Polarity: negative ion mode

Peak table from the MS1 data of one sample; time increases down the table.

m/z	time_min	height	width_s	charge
128.933	11.09	6.1e0	5	-
178.857	11.09	5.1e0	5	-
265.150	11.10	1.9e1	5	-
559.308	11.10	1.5e1	3	-
160.841	11.11	1.7e1	5	-
199.807	11.11	1.3e1	8	-
163.873	11.12	9.1e0	3	-
178.980	11.12	7.1e0	4	-
134.895	11.13	2.7e1	10	-
183.011	11.13	1.1e1	5	-
206.974	11.14	1.8e1	11	-
514.304	11.14	5.1e0	4	-
127.870	11.15	2.4e1	8	-
195.815	11.15	1.2e1	7	-
103.919	11.15	1.1e1	3	-
200.858	11.15	9.1e0	6	-
135.896	11.16	7.1e0	5	-
113.932	11.16	5.4e0	7	-
378.786	11.16	5.1e0	3	-
136.891	11.17	1.4e1	4	-
141.872	11.17	8.1e0	4	-
146.939	11.20	1.3e1	5	-
287.767	11.20	6.1e0	4	-
100.932	11.21	3.4e1	11	-
160.842	11.22	1.7e1	3	-
379.208	11.23	6.1e0	4	-
146.932	11.24	1.7e1	4	-
150.910	11.24	4.1e0	5	-
197.813	11.26	2.1e1	6	-
112.985	11.26	1.0e1	6	-
102.949	11.26	2.8e1	8	-
206.971	11.26	1.7e1	4	-
207.841	11.27	9.1e0	4	-
113.928	11.27	8.1e0	4	-
297.152	11.28	2.7e1	15	-
485.292	11.28	1.0e1	3	-
145.924	11.29	9.1e0	4	-
100.929	11.30	3.3e1	6	-
339.201	11.30	9.1e0	7	-
135.902	11.30	9.1e0	9	-
127.871	11.31	2.6e1	6	-
272.792	11.31	1.2e1	3	-
101.938	11.31	1.0e1	4	-
114.933	11.31	1.6e1	3	-
134.991	11.31	1.2e1	2	-
153.870	11.31	1.1e1	7	-
217.850	11.31	7.4e0	3	-
266.155	11.32	1.2e1	5	-
136.886	11.32	9.6e0	4	-
505.271	11.33	1.2e1	5	-
145.930	11.33	1.2e1	3	-
174.831	11.33	1.0e1	3	-
219.854	11.33	4.1e0	12	-
100.931	11.34	3.5e1	2	-
162.840	11.34	2.3e1	9	-
206.967	11.34	1.4e1	6	-
143.868	11.34	1.2e1	3	-
117.928	11.35	3.8e1	31	-
125.928	11.35	2.2e1	37	-
195.809	11.35	1.7e1	3	-
103.918	11.35	1.2e1	3	-
266.147	11.36	1.3e1	5	-
216.854	11.36	9.3e0	4	-
126.933	11.36	4.7e0	5	-
187.978	11.37	3.0e0	4	-
119.906	11.37	5.1e0	3	-
120.900	11.37	5.1e0	5	-
200.858	11.38	1.0e1	5	-
559.306	11.38	9.1e0	4	-
163.861	11.39	1.2e1	3	-
102.948	11.40	2.1e1	3	-
127.872	11.40	2.0e1	11	-
190.926	11.40	8.1e0	4	-
101.928	11.40	6.1e0	3	-
325.180	11.41	7.1e0	5	-
129.874	11.41	5.1e0	5	-
118.926	11.42	1.2e1	4	-
205.840	11.42	7.3e0	5	-
134.986	11.42	1.2e1	6	-
199.803	11.42	1.0e1	6	-
157.864	11.43	6.1e0	7	-
241.791	11.44	5.1e0	3	-
142.884	11.44	3.0e0	3	-
159.868	11.45	1.2e1	7	-
134.894	11.46	3.2e1	15	-
103.922	11.46	1.2e1	7	-
112.983	11.46	9.3e0	9	-
145.926	11.47	1.4e1	8	-
146.939	11.47	1.3e1	2	-
699.360	11.47	1.2e1	3	-
298.158	11.47	7.1e0	7	-
143.863	11.47	5.1e0	8	-
102.949	11.48	2.3e1	5	-
160.840	11.48	2.0e1	5	-
187.855	11.48	1.1e1	4	-
174.866	11.49	1.4e1	4	-
181.850	11.49	4.7e0	4	-
653.373	11.50	1.7e1	4	-
187.979	11.51	5.1e0	4	-
118.929	11.52	1.3e1	5	-
172.832	11.52	1.3e1	5	-
910.325	11.52	8.1e0	5	-
200.848	11.52	7.1e0	4	-
160.843	11.53	1.6e1	3	-
136.891	11.53	1.2e1	4	-
177.850	11.53	6.1e0	3	-
178.973	11.54	1.3e1	4	-
114.934	11.54	1.3e1	5	-
134.986	11.55	1.4e1	3	-
206.825	11.55	9.8e0	6	-
277.133	11.55	7.5e0	5	-
117.927	11.56	3.2e1	25	-
653.361	11.57	1.3e1	5	-
135.904	11.57	7.1e0	6	-
137.008	11.58	3.1e1	45	-
102.947	11.58	2.7e1	16	-
162.842	11.59	2.0e1	4	-
122.894	11.59	6.1e0	5	-
429.807	11.59	5.1e0	3	-
637.155	11.59	3.0e0	4	-
513.305	11.59	1.5e1	7	-
430.818	11.59	2.1e0	4	-
406.280	11.60	7.1e0	5	-
311.172	11.64	1.2e1	3	-
146.935	11.64	1.0e1	7	-
161.873	11.64	9.1e0	5	-
272.780	11.64	8.6e0	4	-
164.831	11.64	8.1e0	3	-
198.859	11.64	4.1e0	3	-
405.260	11.64	1.8e1	4	-
168.830	11.64	8.1e0	6	-
127.872	11.65	1.6e1	6	-
125.874	11.66	3.2e1	25	-
485.286	11.66	1.5e1	8	-
113.927	11.66	7.1e0	5	-
143.866	11.67	7.1e0	7	-
217.863	11.67	7.1e0	7	-
182.862	11.67	5.1e0	8	-
160.846	11.68	2.0e1	7	-
162.835	11.68	1.4e1	3	-
145.927	11.68	1.2e1	6	-
174.835	11.68	7.1e0	6	-
171.924	11.69	5.1e0	5	-
155.867	11.69	8.1e0	6	-
127.867	11.70	1.9e1	3	-
137.011	11.71	2.7e1	8	-
311.169	11.72	1.6e1	4	-
162.839	11.74	1.7e1	5	-
206.975	11.75	1.6e1	15	-
122.895	11.75	8.1e0	3	-
151.871	11.75	8.1e0	5	-
127.869	11.75	2.0e1	2	-
165.891	11.76	3.0e0	3	-
146.944	11.77	7.1e0	4	-
114.935	11.78	1.9e1	5	-
209.838	11.78	7.1e0	4	-
135.915	11.78	6.1e0	4	-
311.176	11.79	1.1e1	4	-
134.895	11.80	3.1e1	5	-
197.810	11.80	2.1e1	6	-
134.989	11.80	1.3e1	5	-
135.899	11.80	8.1e0	6	-
123.900	11.80	7.1e0	3	-
112.986	11.81	9.1e0	8	-
164.836	11.82	9.1e0	8	-
102.945	11.83	2.8e1	20	-
145.930	11.83	1.2e1	4	-
207.835	11.83	1.1e1	8	-
199.811	11.83	8.1e0	4	-
162.846	11.84	2.0e1	5	-
160.842	11.84	1.9e1	22	-
699.289	11.84	6.1e0	5	-
151.877	11.84	5.1e0	9	-
117.928	11.85	3.5e1	23	-
170.836	11.85	1.9e1	10	-
137.897	11.86	4.1e0	5	-
161.854	11.86	1.1e1	9	-
137.009	11.87	3.1e1	6	-
293.171	11.87	5.1e0	4	-
344.866	11.87	4.1e0	6	-
102.951	11.88	1.7e1	4	-
168.837	11.88	1.5e1	4	-
505.260	11.88	1.2e1	5	-
118.993	11.88	6.0e0	6	-
129.873	11.88	4.1e0	4	-
418.967	11.89	4.1e0	4	-
197.811	11.90	1.8e1	3	-
114.933	11.90	1.3e1	8	-
144.919	11.91	1.4e1	7	-
200.856	11.91	9.1e0	3	-
216.854	11.91	1.2e1	3	-
112.983	11.91	6.3e0	2	-
118.988	11.91	6.1e0	7	-
293.180	11.91	6.1e0	6	-
125.924	11.93	1.5e1	4	-
188.899	11.93	6.1e0	4	-
486.283	11.93	5.1e0	5	-
654.381	11.94	9.1e0	4	-
134.894	11.95	3.3e1	7	-
136.890	11.95	2.0e1	4	-
182.859	11.95	7.1e0	5	-
123.903	11.96	7.1e0	5	-
206.975	11.97	1.8e1	6	-
145.931	11.97	8.9e0	6	-
157.868	11.97	5.3e0	6	-
178.972	11.99	8.1e0	6	-
180.890	11.99	5.1e0	3	-
270.867	12.00	6.6e0	7	-
171.869	12.00	4.1e0	6	-
199.802	12.01	8.6e0	3	-
125.928	12.02	2.4e1	12	1
162.978	12.03	1.3e1	7	-
114.935	12.06	1.6e1	7	-
168.834	12.08	7.5e0	5	-
146.945	12.08	1.0e1	4	-
135.896	12.08	7.1e0	4	-
119.914	12.08	5.1e0	7	-
229.020	12.08	5.1e0	4	-
162.835	12.10	1.7e1	5	-
272.793	12.10	1.0e1	7	-
103.917	12.10	9.1e0	7	-
446.255	12.11	6.1e0	4	-
819.460	12.12	1.2e1	4	-
188.909	12.12	5.6e0	4	-
183.015	12.13	1.2e1	8	-
206.973	12.13	1.2e1	3	-
113.935	12.13	4.1e0	4	-
153.873	12.13	9.1e0	4	-
144.923	12.14	1.6e1	5	-
146.939	12.14	1.2e1	4	-
186.882	12.14	4.1e0	4	-
445.240	12.16	2.7e1	7	-
102.948	12.16	2.4e1	9	-
114.938	12.16	1.9e1	7	-
123.905	12.16	1.1e1	3	-
118.996	12.17	8.1e0	5	-
831.496	12.17	7.1e0	5	-
164.835	12.18	8.1e0	7	-
172.824	12.18	7.1e0	5	-
341.718	12.18	5.1e0	6	-
265.151	12.19	1.1e1	6	-
713.156	12.19	3.0e0	4	-
162.980	12.20	1.5e1	6	-
163.856	12.20	6.1e0	3	-
170.835	12.21	2.0e1	18	-
128.931	12.21	1.1e1	4	-
118.928	12.21	1.0e1	5	-
141.869	12.21	8.1e0	4	-
103.917	12.21	8.1e0	4	-
117.928	12.22	3.4e1	22	-
127.872	12.22	2.0e1	9	-
118.991	12.22	8.7e0	5	-
134.898	12.24	3.3e1	11	-
125.873	12.24	2.3e1	6	-
199.808	12.24	1.0e1	3	-
199.849	12.24	1.9e1	2	-
100.930	12.26	3.8e1	4	-
136.892	12.26	1.8e1	9	-
485.280	12.26	1.6e1	5	-
195.808	12.27	1.5e1	6	-
112.987	12.27	1.1e1	4	-
172.825	12.27	9.1e0	3	-
137.009	12.28	3.2e1	15	-
485.289	12.29	2.3e1	5	-
146.936	12.29	1.4e1	9	-
199.803	12.30	9.2e0	3	-
160.843	12.30	1.6e1	5	-
144.921	12.30	1.6e1	8	-
161.857	12.30	1.3e1	3	-
118.928	12.30	8.1e0	4	-
208.822	12.31	6.5e0	5	-
199.853	12.32	2.1e1	5	-
174.863	12.32	1.9e1	4	-
150.915	12.32	5.1e0	6	-
137.011	12.33	2.6e1	5	-
163.867	12.33	8.1e0	5	-
325.181	12.33	7.9e0	3	-
162.838	12.35	1.5e1	12	-
143.945	12.36	3.0e0	4	-
134.894	12.37	3.7e1	12	-
197.808	12.37	2.0e1	3	-
195.814	12.38	1.2e1	7	-
293.185	12.38	8.1e0	9	-
141.870	12.39	7.1e0	3	-
118.990	12.39	7.1e0	3	-
125.874	12.40	2.0e1	13	-
172.865	12.40	1.4e1	3	-
485.280	12.41	2.4e1	7	-
153.870	12.41	9.4e0	5	-
159.878	12.41	6.1e0	4	-
117.931	12.42	3.5e1	9	-
125.928	12.42	1.9e1	7	-
160.842	12.42	1.9e1	6	-
127.872	12.42	1.6e1	5	-
174.827	12.42	1.4e1	2	-
126.933	12.42	4.1e0	7	-
129.934	12.43	4.1e0	5	-
179.842	12.43	3.0e0	4	-
168.835	12.44	1.6e1	3	-
162.843	12.44	1.5e1	9	-
161.865	12.44	1.2e1	5	-
187.858	12.44	8.5e0	6	-
113.925	12.44	8.1e0	8	-
114.931	12.46	1.5e1	6	-
136.893	12.46	1.9e1	12	-
817.477	12.46	3.0e0	5	-
206.973	12.47	1.5e1	7	-
446.229	12.47	1.2e1	5	-
381.242	12.47	5.1e0	5	-
118.917	12.48	1.2e1	6	-
145.929	12.48	9.1e0	6	-
112.984	12.48	8.1e0	4	-
164.837	12.48	5.1e0	4	-
159.867	12.49	8.1e0	2	-
445.240	12.50	4.0e1	11	-
162.839	12.50	1.0e1	4	-
125.926	12.51	2.2e1	3	-
325.179	12.51	1.0e1	6	-
101.936	12.51	1.0e1	4	-
170.834	12.52	2.2e1	12	-
853.490	12.52	4.1e0	5	-
272.794	12.53	8.1e0	5	-
162.985	12.54	1.2e1	6	-
134.985	12.54	6.1e0	3	-
465.317	12.54	6.1e0	5	-
118.993	12.55	9.9e0	12	-
159.862	12.55	8.1e0	4	-
162.835	12.56	1.7e1	7	-
485.284	12.57	3.1e1	5	-
197.811	12.57	1.9e1	4	-
153.873	12.57	1.1e1	4	-
446.228	12.57	1.0e1	3	-
172.835	12.57	1.9e1	3	-
199.812	12.57	1.3e1	3	-
141.866	12.57	6.1e0	5	-
125.926	12.58	2.2e1	3	-
122.901	12.62	5.1e0	4	-
201.859	12.62	5.1e0	5	-
118.934	12.63	9.1e0	9	-
142.938	12.63	6.1e0	6	-
102.943	12.63	2.0e1	4	-
172.868	12.63	1.4e1	4	-
125.871	12.63	1.4e1	13	-
216.849	12.63	1.3e1	6	-
445.237	12.65	3.4e1	6	1
161.865	12.65	1.5e1	6	-
200.855	12.65	1.3e1	4	-
162.980	12.65	1.1e1	14	-
143.866	12.65	5.1e0	4	-
153.878	12.66	7.7e0	6	-
188.857	12.66	6.1e0	7	-
420.778	12.66	3.0e0	5	-
199.851	12.67	2.1e1	5	-
197.806	12.67	1.8e1	3	-
160.841	12.68	1.5e1	5	-
206.970	12.68	1.1e1	4	-
217.861	12.68	8.1e0	4	-
168.832	12.68	1.0e1	4	-
445.229	12.69	3.5e1	6	-
197.859	12.69	7.1e0	4	-
943.468	12.72	9.1e0	4	-
123.896	12.72	8.1e0	4	-
145.926	12.72	8.0e0	8	-
197.811	12.74	2.0e1	4	-
125.877	12.74	1.8e1	4	-
118.930	12.74	1.1e1	7	-
114.934	12.74	1.8e1	4	-
195.809	12.74	1.5e1	6	-
125.873	12.74	1.4e1	5	-
103.919	12.74	5.1e0	3	-
136.895	12.75	1.8e1	3	-
405.277	12.76	1.9e1	3	-
172.830	12.76	1.4e1	6	-
135.896	12.76	9.2e0	4	-
162.983	12.77	1.4e1	3	-
146.934	12.77	8.1e0	4	-
141.928	12.77	5.3e0	3	-
378.775	12.77	4.1e0	4	-
122.898	12.77	3.0e0	4	-
101.936	12.78	1.7e1	3	-
312.176	12.78	1.4e1	6	-
112.986	12.78	9.1e0	4	-
465.317	12.78	5.1e0	5	-
102.947	12.79	1.9e1	12	-
206.969	12.80	1.6e1	4	-
162.834	12.80	1.1e1	10	-
421.243	12.81	4.1e0	3	-
125.877	12.82	1.8e1	3	-
197.804	12.82	1.4e1	4	-
210.819	12.82	4.8e0	3	-
171.878	12.82	3.1e0	6	-
183.019	12.83	1.2e1	5	-
113.922	12.83	7.1e0	6	-
199.856	12.84	2.9e1	4	-
445.237	12.84	2.1e1	7	-
160.846	12.84	1.4e1	4	-
155.866	12.84	5.8e0	9	-
117.926	12.84	3.8e1	6	-
137.009	12.84	2.8e1	34	-
170.835	12.84	2.2e1	11	-
